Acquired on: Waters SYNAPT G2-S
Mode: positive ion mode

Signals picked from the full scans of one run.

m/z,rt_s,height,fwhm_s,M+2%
907.310,412,6.1e2,37,-
949.323,417,1.2e3,9,-
874.303,417,1.2e3,9,-
947.327,417,9.5e2,9,-
751.248,417,9.5e2,18,-
873.299,417,7.6e2,9,-
873.311,417,5.8e2,15,-
240.227,421,6.0e2,35,-
111.085,430,9.5e2,26,-
170.124,432,7.3e2,23,-
129.096,436,6.3e2,26,-
687.227,436,5.7e2,19,-
610.207,443,7.0e2,11,-
257.233,453,7.3e2,20,-
321.131,453,6.4e2,37,-
240.223,456,6.8e2,18,-
104.100,456,6.1e2,28,-
98.968,462,2.1e3,41,-
99.085,462,1.8e3,46,-
170.160,469,9.1e2,50,-
227.220,471,7.0e3,81,-
245.231,471,1.1e3,141,-
187.187,471,8.3e2,39,-
204.221,471,5.7e2,24,-
141.133,473,6.9e2,48,-
134.111,473,6.3e2,22,-
202.176,473,5.9e2,32,-
164.122,475,2.2e3,72,-
130.136,475,1.5e3,45,-
833.278,475,1.3e3,13,-
203.219,477,4.3e3,91,-
84.074,477,1.7e3,239,-
257.231,477,8.4e2,57,-
213.204,480,8.4e2,48,-
981.314,480,7.0e2,20,-
146.159,482,6.4e3,204,-
215.219,482,9.3e2,200,-
365.162,482,5.8e2,87,-
112.105,484,6.8e3,208,-
176.870,484,1.5e3,74,-
129.132,486,1.0e4,210,-
239.220,486,2.9e3,139,-
834.270,486,1.8e3,41,-
980.321,486,1.3e3,68,-
909.291,486,7.9e2,32,-
983.323,488,9.0e2,61,-
348.327,488,5.7e2,32,-
72.074,490,2.9e3,63,-
906.297,490,2.0e3,109,-
102.084,497,5.0e3,13,-
60.074,497,3.8e3,13,-
240.231,497,7.0e2,11,-
162.107,499,3.9e5,13,1
103.032,499,2.0e4,13,-
85.021,499,3.5e3,13,-
200.064,499,5.9e2,13,-
836.263,501,6.0e2,11,-
144.096,506,1.1e4,11,-
907.297,506,1.8e3,78,-
835.271,506,1.3e3,50,-
1056.343,506,6.3e2,15,-
238.151,508,1.6e3,13,-
909.295,508,8.5e2,79,-
240.230,508,7.6e2,7,-
762.241,508,6.4e2,27,-
836.271,512,6.7e2,40,-
687.220,514,6.6e2,35,-
759.250,517,3.2e3,219,-
760.249,517,2.6e3,193,-
908.295,517,1.8e3,46,-
832.273,521,3.4e3,171,66
160.896,521,8.9e2,111,-
983.319,521,6.0e2,96,-
240.227,523,9.8e2,65,-
980.333,523,6.2e2,33,-
194.113,525,2.5e3,59,-
761.248,525,1.4e3,110,-
98.968,527,5.8e2,44,-
908.297,530,1.3e3,76,-
762.249,534,6.7e2,34,-
982.322,538,1.2e3,68,-
835.280,543,1.2e3,11,-
751.268,547,7.5e2,20,-
242.282,549,8.1e2,43,-
835.273,556,1.2e3,42,-
381.255,556,6.2e2,52,-
156.036,556,5.9e2,30,-
89.100,558,7.8e2,8,-
277.103,560,6.3e2,8,-
758.249,562,4.2e3,229,-
365.160,562,7.1e2,31,-
187.138,562,6.3e2,9,-
166.101,571,6.1e2,19,-
212.838,573,7.5e2,19,-
196.864,573,6.9e2,15,-
240.230,577,8.6e2,30,-
909.297,580,8.3e2,100,-
213.203,586,6.3e2,24,-
269.098,588,7.3e2,39,-
611.204,588,6.5e2,44,-
907.305,595,1.1e3,26,-
355.073,599,6.6e2,26,-
242.280,604,7.0e2,15,-
238.151,606,2.1e3,13,-
332.207,606,8.3e2,15,-
687.223,608,7.0e2,37,-
836.273,612,6.0e2,50,-
381.256,614,6.1e2,15,-
835.279,623,7.4e2,23,-
612.200,627,6.3e2,39,-
306.307,630,5.9e2,57,-
908.300,649,7.2e2,46,-
230.245,656,1.4e3,151,-
687.223,656,6.1e2,46,-
348.329,656,5.9e2,69,-
610.203,658,1.1e3,24,-
305.157,658,6.5e2,69,-
834.275,662,1.3e3,43,-
906.302,662,7.2e2,30,-
212.233,664,6.1e2,32,-
258.277,673,1.9e3,91,-
261.129,673,6.9e2,74,-
327.204,677,8.0e2,50,-
834.266,681,1.1e3,35,-
139.044,686,8.8e2,50,-
283.174,692,7.5e2,153,-
779.547,696,1.0e3,13,-
242.278,696,5.7e2,15,-
258.107,699,1.2e3,18,-
240.229,707,2.3e3,147,-
857.400,709,1.2e3,16,-
714.661,709,7.3e2,13,-
714.756,711,1.1e3,20,-
834.873,711,7.3e2,19,-
130.152,711,6.3e2,10,-
150.106,713,1.0e3,172,-
714.911,713,9.6e2,15,-
241.232,713,5.8e2,92,-
236.925,715,1.9e3,28,-
166.102,715,1.0e3,54,-
617.070,715,9.0e2,32,-
269.184,715,6.8e2,50,-
316.896,715,6.6e2,9,-
158.945,718,4.1e3,43,-
714.746,718,1.2e3,17,-
176.956,718,1.2e3,30,-
256.926,718,5.7e2,26,-
182.982,722,1.5e3,31,-
258.108,722,1.2e3,56,-
268.262,722,7.1e2,88,-
200.994,722,7.1e2,43,-
121.033,724,1.1e3,335,-
611.200,726,7.5e2,22,-
723.756,726,5.6e2,19,-
779.815,728,1.4e3,19,-
714.578,728,7.6e2,22,-
659.766,731,6.0e2,19,-
952.664,731,5.6e2,33,-
857.408,735,1.2e3,22,-
769.178,739,1.2e3,18,-
939.997,739,6.5e2,15,-
184.068,742,8.0e2,11,-
362.373,742,7.2e2,129,-
835.100,744,7.5e2,13,-
269.184,746,8.0e2,60,-
716.664,746,5.8e2,41,-
857.903,748,7.0e2,11,-
775.305,748,7.0e2,28,-
211.104,748,6.3e2,37,-
775.384,752,1.2e3,22,-
242.281,752,7.3e2,69,-
110.064,752,6.6e2,62,-
305.157,752,5.7e2,56,-
714.913,757,7.6e2,24,-
833.275,757,7.3e2,65,-
906.299,757,7.2e2,37,-
779.450,759,1.8e3,31,-
769.542,759,5.7e2,22,-
781.723,761,1.0e3,16,-
857.598,763,1.5e3,13,-
857.197,763,8.5e2,22,-
859.505,763,8.5e2,22,-
952.679,765,1.0e3,28,-
343.298,765,8.7e2,35,-
779.908,768,1.0e3,32,-
859.899,768,7.7e2,30,-
1071.508,768,7.0e2,18,-
272.257,770,8.9e2,157,-
139.044,770,6.1e2,37,-
857.609,772,1.5e3,24,-
779.735,772,1.1e3,34,-
118.080,774,2.6e3,248,-
779.359,774,1.4e3,24,-
857.700,774,1.4e3,26,-
859.797,774,1.1e3,54,-
779.639,783,2.7e3,14,-
857.710,783,1.3e3,28,-
952.785,783,9.3e2,24,-
326.380,783,7.3e2,24,-
659.838,783,6.8e2,22,-
846.099,783,6.6e2,55,-
164.123,787,1.2e3,193,-
187.140,787,5.7e2,37,-
857.310,793,2.1e3,40,-
845.894,794,1.5e3,64,-
859.408,794,1.1e3,17,-
769.177,794,9.9e2,46,-
715.000,796,1.4e3,24,-
779.915,796,9.8e2,26,-
705.326,796,7.6e2,15,-
939.885,800,1.4e3,30,-
846.199,800,9.9e2,10,-
781.643,800,7.8e2,17,-
261.129,800,5.7e2,15,-
779.270,802,1.0e3,13,-
239.220,802,8.5e2,63,-
832.275,802,5.6e2,19,-
779.545,806,2.2e3,22,-
779.820,806,2.0e3,31,-
857.803,806,1.5e3,22,-
775.311,806,9.5e2,48,-
845.997,808,1.7e3,9,-
953.003,808,1.2e3,59,-
716.416,808,9.0e2,34,-
1071.378,808,8.1e2,21,-
459.487,810,6.1e2,21,-
955.113,812,1.2e3,11,-
857.511,812,1.1e3,18,-
775.597,812,7.4e2,15,-
779.453,813,3.4e3,11,-
714.915,813,1.4e3,26,-
752.264,813,8.8e2,15,-
779.363,815,1.1e3,16,-
834.951,815,9.7e2,22,-
861.197,815,8.9e2,13,-
861.004,815,7.3e2,22,-
775.524,818,1.3e3,53,-
846.401,818,1.2e3,16,-
939.999,818,6.4e2,22,-
775.454,820,1.5e3,13,-
659.691,820,1.3e3,33,-
835.025,820,9.2e2,36,-
952.336,822,1.4e3,62,-
714.500,822,1.4e3,38,-
846.197,822,1.3e3,43,-
775.667,822,1.2e3,14,-
769.267,824,1.3e3,18,-
659.846,824,1.0e3,16,-
723.817,831,1.8e3,20,-
952.894,833,2.5e3,44,-
955.005,833,1.7e3,30,-
952.445,833,1.6e3,65,-
779.907,833,1.5e3,15,-
769.360,833,1.4e3,38,-
203.219,833,9.9e2,60,-
846.298,833,9.3e2,27,-
362.372,833,7.7e2,20,-
780.093,835,1.1e3,20,-
214.248,835,6.4e2,27,-
678.581,835,6.4e2,15,-
953.119,839,1.5e3,25,-
1071.509,839,1.4e3,86,-
779.541,841,1.9e3,48,-
845.994,841,1.6e3,34,-
857.401,844,3.2e3,23,-
857.500,844,2.6e3,76,-
954.890,844,1.2e3,21,-
1071.760,846,1.5e3,46,-
1074.384,849,1.0e3,28,-
716.497,851,1.3e3,21,-
775.460,851,9.1e2,15,-
857.301,853,2.6e3,37,-
714.586,853,2.2e3,25,-
952.665,853,2.1e3,33,-
723.885,853,1.3e3,20,-
952.782,854,2.0e3,15,-
955.228,854,1.5e3,18,-
857.608,854,1.5e3,17,-
939.775,854,1.3e3,31,-
239.221,854,7.0e2,20,-
779.362,857,1.9e3,14,-
705.243,857,8.2e2,24,-
714.832,859,1.9e3,15,-
1071.385,859,1.4e3,58,-
84.074,859,9.4e2,91,-
714.748,861,1.9e3,43,-
846.391,861,1.0e3,12,-
779.728,863,3.8e3,14,-
952.559,863,2.2e3,55,-
953.000,863,2.0e3,18,-
857.704,863,1.9e3,69,-
954.998,863,1.8e3,15,-
723.753,863,1.2e3,18,-
779.548,864,2.4e3,48,-
957.555,866,7.5e2,15,-
857.602,867,2.4e3,44,-
769.268,867,1.8e3,58,-
1071.881,867,1.3e3,40,-
835.099,870,1.7e3,16,-
1071.639,871,2.1e3,14,-
780.000,871,1.0e3,20,-
952.335,873,1.7e3,32,-
714.832,873,1.7e3,14,-
857.202,873,1.6e3,28,-
779.636,875,2.9e3,15,-
859.802,875,2.0e3,40,-
940.000,875,1.4e3,40,-
846.099,876,1.5e3,44,-
955.225,879,2.1e3,10,-
769.177,879,1.8e3,26,-
714.581,879,1.4e3,10,-
845.992,883,2.6e3,14,-
779.722,885,1.6e3,14,-
955.002,885,1.2e3,22,-
952.787,887,2.5e3,12,-
779.633,887,2.4e3,20,-
1057.370,887,9.6e2,20,-
952.673,889,1.9e3,47,-
955.114,889,1.6e3,76,-
779.458,890,1.7e3,17,-
846.101,890,1.2e3,18,-
84.074,890,1.1e3,31,-
954.892,890,1.1e3,23,-
857.507,892,1.9e3,21,-
779.913,892,1.3e3,19,-
1071.497,892,1.0e3,14,-
203.218,892,8.2e2,36,-
715.251,895,6.9e2,16,-
227.220,897,1.4e3,113,-
714.584,899,1.6e3,16,-
715.001,899,1.5e3,6,-
72.074,899,1.4e3,172,-
779.728,899,1.0e3,13,-
859.600,899,1.0e3,18,-
194.113,899,8.7e2,21,-
1060.006,901,7.8e2,6,-
857.806,901,7.1e2,15,-
150.106,903,7.1e2,45,-
215.219,905,7.3e2,28,-
305.157,905,5.7e2,15,-
721.530,914,5.8e2,17,-
487.516,916,1.9e3,20,-
613.204,916,8.1e2,11,-
907.308,916,5.7e2,10,-
684.226,918,1.9e4,19,48
487.518,921,2.2e3,31,-
503.121,927,7.0e2,13,-
758.250,929,4.7e4,20,58
514.547,929,1.7e4,26,8
779.182,929,8.7e2,15,57
422.479,929,7.8e2,17,-
417.041,929,7.1e2,13,-
873.303,932,5.3e3,9,68
876.300,932,2.1e3,15,-
1055.354,932,8.1e2,9,-
266.997,932,6.2e2,92,-
415.043,934,1.3e3,85,-
837.260,934,1.1e3,24,29
832.274,936,4.7e4,20,69
853.205,938,8.2e2,24,86
542.582,938,7.6e2,24,-
951.323,940,9.0e2,34,-
663.552,940,5.9e2,20,-
927.227,945,1.1e3,23,-
906.298,947,4.3e4,23,74
948.328,949,3.2e3,30,39
947.326,949,2.8e3,19,-
341.020,949,1.9e3,73,-
430.097,949,9.9e2,34,-
221.081,949,7.9e2,21,-
1025.348,949,6.1e2,21,-
429.096,951,2.1e3,73,-
504.119,951,6.5e2,30,-
326.968,951,5.7e2,30,-
570.613,953,1.7e3,30,-
1059.337,953,1.6e3,11,-
928.227,953,9.1e2,24,58
980.322,955,3.7e4,23,96
1001.253,958,1.6e3,21,70
995.339,958,6.4e2,13,49
431.096,958,5.9e2,66,-
182.185,960,8.1e3,56,-
282.050,960,1.0e3,36,-
994.337,960,6.0e2,26,-
1075.273,962,1.1e3,34,-
522.610,962,8.7e2,21,-
1022.352,964,1.8e3,26,54
1021.350,964,1.6e3,21,-
1097.375,964,1.4e3,24,45
1095.367,964,1.0e3,11,-
801.671,964,7.9e2,8,-
1079.273,964,6.9e2,24,-
787.649,964,6.5e2,34,-
763.252,964,5.8e2,13,-
431.091,964,5.7e2,42,-
1054.346,966,3.0e4,30,99
281.050,966,2.9e3,115,-
1075.281,966,1.4e3,19,-
986.325,966,1.1e3,11,-
357.071,966,1.0e3,64,-
